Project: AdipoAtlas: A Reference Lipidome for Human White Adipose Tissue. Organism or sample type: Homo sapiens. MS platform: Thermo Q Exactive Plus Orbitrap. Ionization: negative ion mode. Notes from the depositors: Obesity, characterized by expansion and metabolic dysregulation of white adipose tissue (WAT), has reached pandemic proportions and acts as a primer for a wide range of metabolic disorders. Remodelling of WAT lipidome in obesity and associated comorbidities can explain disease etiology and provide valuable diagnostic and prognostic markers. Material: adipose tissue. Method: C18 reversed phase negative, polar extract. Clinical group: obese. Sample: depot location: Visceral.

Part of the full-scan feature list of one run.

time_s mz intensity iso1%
1519 165.979 2.2e5 -
1519 782.830 1.0e5 -
1520 808.833 4.9e4 -
1521 511.884 5.0e4 -
1521 112.999 4.3e4 -
1522 112.983 6.0e4 -
1522 725.875 4.8e4 -
1525 918.805 4.1e4 -
1525 160.976 2.1e5 -
1530 181.976 4.7e4 -
1533 160.976 2.2e5 -
1537 160.976 2.1e5 -
1538 228.963 1.1e5 -
1541 307.922 4.3e4 -
1542 364.877 9.2e4 -
1542 181.976 4.9e4 -
1544 374.906 5.1e5 -
1544 160.976 2.3e5 -
1544 850.818 6.4e4 -
1545 181.976 4.3e4 -
1546 442.893 5.0e5 -
1546 578.868 3.8e5 -
1546 453.926 1.8e5 -
1546 512.878 1.5e5 10
1547 306.919 7.7e5 -
1548 181.976 4.4e4 -
1549 317.951 2.1e5 -
1550 594.842 6.4e4 -
1551 772.802 3.7e4 -
1552 510.881 4.6e5 -
1552 115.920 2.8e5 -
1552 646.856 2.3e5 -
1552 323.909 4.9e4 -
1552 527.871 4.0e4 -
1553 181.976 4.9e4 -
1553 205.014 4.8e4 -
1553 638.824 4.4e4 -
1553 228.902 7.3e4 -
1554 432.865 8.6e4 -
1554 160.976 2.3e5 -
1554 714.843 1.7e5 -
1554 333.938 1.5e5 -
1554 636.827 7.3e4 -
1554 502.849 6.1e4 -
1557 181.976 4.2e4 -
1558 112.983 5.2e4 -
1559 444.891 1.7e5 -
1560 102.957 5.9e5 -
1560 568.840 8.9e4 -
1561 160.976 2.0e5 -
1562 366.874 5.5e4 -
1562 134.047 5.4e4 -
1563 115.920 3.0e5 -
1563 167.836 3.6e4 -
1564 160.976 2.1e5 -
1565 112.983 5.2e4 -
1566 526.855 7.2e4 -
1566 308.916 2.6e5 -
1566 459.884 3.8e4 -
1568 772.802 3.6e4 -
1568 250.964 6.6e4 -
1572 181.976 4.5e4 -
1573 160.976 2.2e5 -
1574 115.920 2.8e5 -
1574 420.899 5.4e4 -
1574 298.887 8.4e4 -
1574 181.976 3.7e4 -
1575 160.976 2.1e5 -
1577 648.852 8.5e4 -
1577 673.875 4.2e4 -
1578 496.949 5.4e4 -
1578 564.936 3.7e4 -
1579 458.868 5.9e4 -
1580 160.976 2.0e5 -
1581 159.975 7.0e4 -
1583 590.902 5.5e4 -
1584 360.974 7.1e4 -
1584 704.814 5.7e4 -
1585 500.852 9.6e4 -
1585 160.976 2.3e5 -
1587 428.961 4.8e4 -
1590 112.983 5.7e4 -
1591 160.976 2.1e5 -
1592 240.928 2.1e5 -
1594 181.976 4.2e4 -
1595 205.014 4.4e4 -
1597 537.900 9.2e4 -
1598 469.912 1.0e5 -
1598 216.937 7.1e4 -
1598 434.862 5.2e4 -
1600 160.976 2.2e5 -
1601 172.941 5.6e4 -
1601 121.944 3.6e4 -
1602 401.925 1.1e5 -
1603 238.931 6.2e5 -
1603 230.900 5.5e4 -
1604 605.887 7.3e4 -
1604 249.964 1.7e5 -
1604 570.836 5.8e4 -
1606 181.976 4.4e4 -
1609 292.986 6.9e4 -
1609 335.896 4.8e4 -
1610 662.829 5.8e4 -
1610 642.835 3.8e4 -
1610 299.919 5.4e4 -
1611 376.903 1.7e5 -
1611 312.875 3.6e4 -
1612 488.886 4.9e4 -
1612 556.873 5.2e4 -
1614 155.874 1.1e5 -
1615 228.963 1.3e5 -
1617 265.950 9.4e4 -
1619 160.976 2.2e5 -
1619 226.963 5.0e4 -
1619 205.014 4.3e4 -
1620 504.864 1.6e5 -
1620 401.885 7.3e4 -
1620 100.933 2.5e5 -
1621 157.872 4.9e4 -
1622 435.893 3.6e4 -
1623 158.975 5.1e5 -
1623 115.920 3.1e5 -
1623 160.976 2.0e5 -
1623 146.966 9.6e4 -
1623 506.861 6.0e4 -
1623 438.874 5.5e4 -
1624 197.963 1.1e5 -
1626 172.958 5.4e4 -
1627 160.976 2.0e5 -
1627 390.880 4.0e4 -
1629 160.976 2.3e5 -
1629 516.837 3.6e4 -
1631 160.976 2.0e5 -
1634 310.931 7.1e5 -
1634 296.890 1.3e5 -
1635 265.875 5.8e4 -
1635 101.934 3.6e4 -
1636 160.976 2.3e5 -
1637 244.888 3.8e4 -
1639 112.987 6.6e4 -
1639 121.913 4.1e4 -
1640 160.976 2.2e5 -
1642 436.877 1.5e5 -
1643 572.851 1.4e5 -
1643 463.895 4.0e4 -
1643 451.291 1.1e5 -
1644 160.976 2.0e5 -
1644 403.883 3.8e4 -
1644 469.872 4.6e4 -
1645 579.872 5.2e4 -
1645 531.883 4.2e4 -
1645 174.952 3.9e4 -
1646 406.880 3.9e4 -
1647 129.976 3.9e5 -
1647 115.920 3.0e5 -
1647 792.859 1.7e5 14
1647 263.877 1.1e5 -
1647 640.838 1.1e5 -
1647 454.927 6.9e4 -
1647 844.801 3.9e4 -
1648 656.885 5.2e5 -
1648 724.872 3.0e5 -
1648 718.855 2.6e5 18
1648 634.890 1.5e5 23
1648 333.898 1.2e5 -
1648 860.847 1.0e5 -
1648 402.884 9.5e4 -
1648 854.829 9.5e4 20
1648 702.877 8.7e4 -
1648 594.854 8.5e4 -
1648 708.826 7.5e4 -
1648 922.817 7.1e4 -
1648 662.842 6.3e4 -
1648 264.934 6.3e4 -
1648 776.813 6.0e4 -
1648 798.816 4.3e4 -
1648 582.880 7.8e5 11
1648 650.868 4.6e5 11
1648 536.884 2.7e5 10
1648 468.896 2.1e5 10
1648 604.871 1.9e5 12
1648 786.842 1.9e5 16
1648 400.909 1.5e5 -
1648 352.912 1.4e5 -
1648 332.922 1.4e5 -
1648 672.858 1.4e5 -
1648 740.846 8.1e4 -
1648 808.833 6.7e4 -
1648 432.925 5.3e4 -
1648 990.804 5.3e4 -
1648 396.891 5.1e4 -
1648 802.816 4.9e4 -
1648 770.865 4.8e4 -
1648 730.830 4.4e4 -
1649 498.915 2.7e5 18
1649 734.829 7.3e4 -
1649 574.848 5.8e4 -
1649 404.881 5.3e4 -
1649 792.800 3.7e4 -
1649 566.903 2.5e5 17
